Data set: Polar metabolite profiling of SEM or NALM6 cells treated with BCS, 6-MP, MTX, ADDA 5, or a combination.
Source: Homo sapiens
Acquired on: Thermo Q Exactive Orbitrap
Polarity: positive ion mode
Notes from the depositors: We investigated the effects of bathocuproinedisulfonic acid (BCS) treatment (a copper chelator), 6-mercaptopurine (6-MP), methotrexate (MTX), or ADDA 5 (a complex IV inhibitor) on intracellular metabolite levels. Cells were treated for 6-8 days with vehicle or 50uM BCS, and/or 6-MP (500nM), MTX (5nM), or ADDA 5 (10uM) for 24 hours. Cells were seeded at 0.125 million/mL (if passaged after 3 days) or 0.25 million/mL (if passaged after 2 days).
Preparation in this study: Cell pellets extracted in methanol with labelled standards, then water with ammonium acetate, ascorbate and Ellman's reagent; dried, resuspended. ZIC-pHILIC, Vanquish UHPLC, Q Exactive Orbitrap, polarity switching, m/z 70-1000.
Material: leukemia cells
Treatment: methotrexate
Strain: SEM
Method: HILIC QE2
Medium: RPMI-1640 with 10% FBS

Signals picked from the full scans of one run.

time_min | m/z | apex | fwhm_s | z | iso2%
9.45 | 415.081 | 4.4e5 | 13 | - | -
9.45 | 320.060 | 3.7e5 | 15 | - | -
9.45 | 164.055 | 3.5e5 | 16 | - | -
9.45 | 234.060 | 3.3e5 | 20 | - | -
9.45 | 447.104 | 3.2e5 | 15 | - | -
9.45 | 399.012 | 3.2e5 | 12 | - | -
9.45 | 222.097 | 3.1e5 | 16 | - | -
9.45 | 394.078 | 3.0e5 | 23 | - | -
9.45 | 261.060 | 2.7e5 | 7 | - | -
9.45 | 421.107 | 2.7e5 | 15 | - | -
9.45 | 344.058 | 2.6e5 | 10 | - | -
9.45 | 230.066 | 2.5e5 | 18 | - | -
9.45 | 666.130 | 2.5e5 | 12 | - | -
9.45 | 216.050 | 2.4e5 | 15 | - | -
9.45 | 159.029 | 2.4e5 | 19 | - | -
9.45 | 187.024 | 2.4e5 | 10 | - | -
9.45 | 323.060 | 2.3e5 | 12 | - | -
9.45 | 320.108 | 2.0e5 | 12 | - | -
9.45 | 363.052 | 2.0e5 | 10 | - | -
9.45 | 170.045 | 2.0e5 | 13 | - | -
9.45 | 552.075 | 2.0e5 | 19 | - | -
9.45 | 252.071 | 1.9e5 | 10 | - | -
9.45 | 205.082 | 1.9e5 | 12 | - | -
9.45 | 415.097 | 1.8e5 | 9 | - | -
9.45 | 262.103 | 1.8e5 | 10 | - | -
9.45 | 145.061 | 1.7e5 | 32 | - | -
9.45 | 143.034 | 1.7e5 | 16 | - | -
9.45 | 155.034 | 1.6e5 | 13 | - | -
9.45 | 197.044 | 1.5e5 | 15 | - | -
9.45 | 182.045 | 1.5e5 | 15 | - | -
9.45 | 243.061 | 1.4e5 | 10 | - | -
9.45 | 387.102 | 1.4e5 | 12 | - | -
9.45 | 343.076 | 1.3e5 | 13 | - | -
9.48 | 239.066 | 1.5e6 | 10 | - | -
9.48 | 231.061 | 1.4e6 | 9 | - | -
9.48 | 172.060 | 1.1e6 | 10 | - | -
9.48 | 178.071 | 9.8e5 | 10 | - | -
9.48 | 173.056 | 9.7e5 | 15 | - | -
9.48 | 221.077 | 8.9e5 | 15 | - | -
9.48 | 339.103 | 8.9e5 | 12 | - | -
9.48 | 206.066 | 8.8e5 | 10 | - | -
9.48 | 316.064 | 8.6e5 | 10 | - | -
9.48 | 537.041 | 8.5e5 | 16 | 1 | -
9.48 | 264.071 | 7.3e5 | 15 | - | -
9.48 | 160.060 | 7.2e5 | 19 | - | -
9.48 | 340.087 | 6.9e5 | 10 | - | -
9.48 | 301.052 | 6.7e5 | 9 | - | -
9.48 | 188.055 | 6.2e5 | 15 | - | -
9.48 | 364.123 | 6.0e5 | 20 | - | -
9.48 | 324.092 | 5.9e5 | 15 | - | -
9.48 | 345.042 | 5.8e5 | 7 | - | -
9.48 | 87.044 | 5.8e5 | 12 | - | -
9.48 | 86.060 | 5.6e5 | 12 | - | -
9.48 | 433.108 | 5.5e5 | 12 | - | -
9.48 | 296.097 | 5.2e5 | 12 | - | -
9.48 | 308.097 | 4.9e5 | 13 | - | -
9.48 | 127.039 | 4.9e5 | 13 | - | -
9.48 | 100.112 | 4.4e5 | 37 | - | -
9.48 | 134.045 | 4.4e5 | 9 | - | -
9.48 | 381.113 | 4.3e5 | 18 | - | -
9.48 | 213.048 | 4.2e5 | 9 | - | -
9.48 | 352.087 | 4.1e5 | 15 | - | -
9.48 | 230.027 | 4.0e5 | 12 | - | -
9.48 | 218.066 | 3.7e5 | 16 | - | -
9.48 | 364.097 | 3.7e5 | 7 | - | -
9.48 | 281.061 | 3.6e5 | 16 | - | -
9.48 | 101.060 | 3.6e5 | 12 | - | -
9.48 | 195.076 | 3.5e5 | 12 | - | -
9.48 | 274.103 | 3.3e5 | 15 | - | -
9.48 | 384.089 | 3.1e5 | 13 | - | -
9.48 | 149.070 | 3.1e5 | 20 | - | -
9.48 | 350.118 | 3.1e5 | 19 | - | -
9.48 | 305.049 | 3.0e5 | 13 | - | -
9.48 | 385.069 | 3.0e5 | 12 | - | -
9.48 | 140.034 | 3.0e5 | 19 | - | -
9.48 | 360.091 | 2.7e5 | 16 | - | -
9.48 | 235.092 | 2.7e5 | 18 | - | -
9.48 | 344.097 | 2.7e5 | 34 | - | -
9.48 | 200.055 | 2.6e5 | 16 | - | -
9.48 | 366.102 | 2.6e5 | 16 | - | -
9.48 | 312.092 | 2.5e5 | 23 | - | -
9.48 | 349.087 | 2.5e5 | 9 | - | -
9.48 | 342.102 | 2.2e5 | 18 | - | -
9.48 | 298.053 | 2.2e5 | 16 | - | -
9.48 | 208.081 | 2.1e5 | 16 | - | -
9.48 | 189.050 | 2.1e5 | 12 | - | -
9.48 | 248.124 | 2.1e5 | 12 | - | -
9.48 | 354.102 | 2.0e5 | 20 | - | -
9.48 | 126.019 | 1.9e5 | 15 | - | -
9.48 | 244.043 | 1.9e5 | 9 | - | -
9.48 | 430.092 | 1.8e5 | 12 | - | -
9.48 | 209.044 | 1.7e5 | 13 | - | -
9.48 | 380.118 | 1.7e5 | 15 | - | -
9.48 | 345.092 | 1.7e5 | 23 | - | -
9.48 | 118.050 | 1.6e5 | 7 | - | -
9.48 | 375.052 | 1.6e5 | 13 | - | -
9.48 | 356.058 | 1.6e5 | 9 | - | -
9.48 | 301.066 | 1.5e5 | 16 | - | -
9.48 | 113.035 | 1.5e5 | 18 | - | -
9.48 | 100.039 | 1.5e5 | 28 | - | -
9.48 | 452.102 | 1.4e5 | 10 | - | -
9.50 | 290.098 | 7.9e5 | 10 | - | -
9.50 | 249.071 | 4.9e5 | 10 | - | -
9.50 | 361.085 | 4.5e5 | 13 | - | -
9.50 | 365.118 | 3.0e5 | 12 | - | -
9.50 | 100.076 | 2.2e5 | 12 | - | -
9.50 | 229.082 | 2.1e5 | 10 | - | -
9.50 | 261.071 | 2.1e5 | 7 | - | -
9.50 | 346.062 | 1.9e5 | 10 | - | -
9.50 | 164.085 | 1.8e5 | 15 | - | -
9.50 | 377.118 | 1.6e5 | 19 | - | -
9.50 | 136.039 | 1.5e5 | 57 | - | -
9.50 | 240.035 | 1.4e5 | 16 | - | -
9.50 | 540.044 | 1.4e5 | 9 | - | -
9.53 | 252.107 | 1.3e6 | 12 | - | -
9.53 | 148.054 | 1.3e6 | 7 | - | -
9.53 | 508.110 | 7.7e5 | 7 | - | -
9.53 | 369.053 | 3.8e5 | 7 | - | -
9.53 | 196.060 | 3.8e5 | 12 | - | -
9.53 | 158.096 | 3.3e5 | 771 | - | -
9.53 | 315.081 | 3.2e5 | 16 | - | -
9.53 | 285.069 | 2.5e5 | 18 | - | -
9.53 | 375.091 | 2.3e5 | 28 | - | -
9.53 | 234.097 | 2.2e5 | 75 | - | -
9.53 | 227.102 | 1.8e5 | 9 | - | -
9.55 | 355.067 | 1.2e6 | 7 | - | -
9.55 | 338.119 | 6.9e5 | 10 | - | -
9.55 | 148.052 | 5.7e5 | 15 | - | -
9.55 | 203.114 | 3.6e5 | 12 | - | -
9.55 | 302.098 | 3.4e5 | 13 | - | -
9.55 | 174.128 | 3.4e5 | 648 | - | -
9.55 | 197.092 | 2.1e5 | 7 | - | -
9.55 | 246.108 | 1.5e5 | 7 | - | -
9.57 | 232.092 | 3.5e5 | 15 | - | -
9.57 | 148.049 | 2.9e5 | 10 | - | -
9.57 | 145.050 | 2.7e5 | 23 | - | -
9.57 | 240.107 | 2.6e5 | 18 | - | -
9.57 | 148.074 | 2.4e5 | 12 | - | -
9.60 | 185.070 | 1.1e6 | 7 | - | -
9.60 | 198.051 | 6.3e5 | 12 | - | -
9.60 | 317.082 | 3.6e5 | 12 | - | -
9.60 | 538.134 | 3.0e5 | 13 | - | -
9.60 | 241.081 | 2.7e5 | 16 | - | -
9.60 | 88.021 | 2.4e5 | 38 | - | -
9.60 | 124.087 | 2.3e5 | 23 | - | -
9.62 | 131.034 | 1.3e6 | 15 | - | -
9.62 | 136.064 | 1.2e6 | 12 | - | -
9.62 | 96.044 | 1.2e6 | 22 | - | -
9.62 | 76.039 | 8.0e5 | 13 | - | -
9.62 | 85.028 | 6.6e5 | 19 | - | -
9.62 | 295.113 | 4.0e5 | 23 | - | -
9.62 | 107.065 | 2.0e5 | 15 | - | -
9.62 | 433.331 | 1.8e5 | 13 | - | -
9.65 | 149.058 | 1.1e6 | 15 | - | -
9.65 | 136.112 | 3.0e5 | 148 | - | -
9.65 | 604.060 | 2.2e5 | 7 | - | -
9.67 | 148.055 | 1.3e6 | 10 | - | -
9.67 | 74.096 | 9.4e5 | 116 | - | -
9.67 | 148.068 | 7.7e5 | 12 | - | -
9.67 | 148.013 | 4.8e5 | 13 | - | -
9.67 | 126.055 | 4.7e5 | 29 | - | -
9.67 | 179.064 | 3.0e5 | 25 | - | -
9.67 | 89.055 | 2.9e5 | 15 | - | -
9.67 | 115.039 | 2.6e5 | 25 | - | -
9.67 | 277.199 | 2.5e5 | 12 | - | -
9.67 | 147.079 | 2.3e5 | 16 | - | -
9.67 | 167.154 | 2.0e5 | 16 | - | -
9.67 | 97.028 | 1.9e5 | 38 | - | -
9.70 | 86.096 | 1.1e6 | 9 | - | -
9.70 | 216.063 | 8.1e5 | 13 | - | -
9.70 | 110.057 | 6.2e5 | 15 | - | -
9.70 | 71.073 | 4.7e5 | 6 | - | -
9.70 | 516.152 | 2.9e5 | 18 | - | -
9.70 | 787.122 | 2.8e5 | 12 | - | -
9.70 | 150.067 | 2.3e5 | 16 | - | -
9.70 | 90.091 | 1.5e5 | 16 | - | -
9.72 | 389.120 | 1.2e6 | 13 | - | -
9.72 | 263.054 | 3.7e5 | 25 | - | -
9.72 | 264.047 | 3.2e5 | 21 | - | -
9.72 | 242.126 | 2.2e5 | 15 | - | -
9.72 | 116.107 | 2.1e5 | 22 | - | -
9.72 | 170.096 | 2.0e5 | 101 | - | -
9.74 | 111.092 | 7.8e5 | 123 | - | -
9.74 | 550.206 | 4.9e5 | 10 | - | -
9.74 | 80.973 | 4.7e5 | 12 | - | -
9.74 | 298.096 | 4.2e5 | 19 | - | -
9.74 | 222.029 | 4.1e5 | 19 | - | -
9.74 | 368.082 | 4.0e5 | 10 | - | -
9.74 | 140.011 | 2.4e5 | 32 | - | -
9.77 | 184.139 | 1.4e6 | 10 | - | -
9.77 | 114.091 | 1.3e6 | 25 | - | -
9.77 | 427.105 | 5.0e5 | 13 | - | -
9.77 | 367.115 | 4.0e5 | 7 | - | -
9.77 | 187.126 | 3.4e5 | 39 | - | -
9.77 | 133.079 | 2.4e5 | 29 | - | -
9.79 | 184.060 | 1.4e6 | 16 | - | -
9.79 | 220.081 | 1.2e6 | 15 | - | -
9.79 | 184.009 | 8.9e5 | 12 | - | -
9.79 | 395.160 | 2.9e5 | 19 | - | -
9.79 | 163.133 | 2.2e5 | 178 | - | -
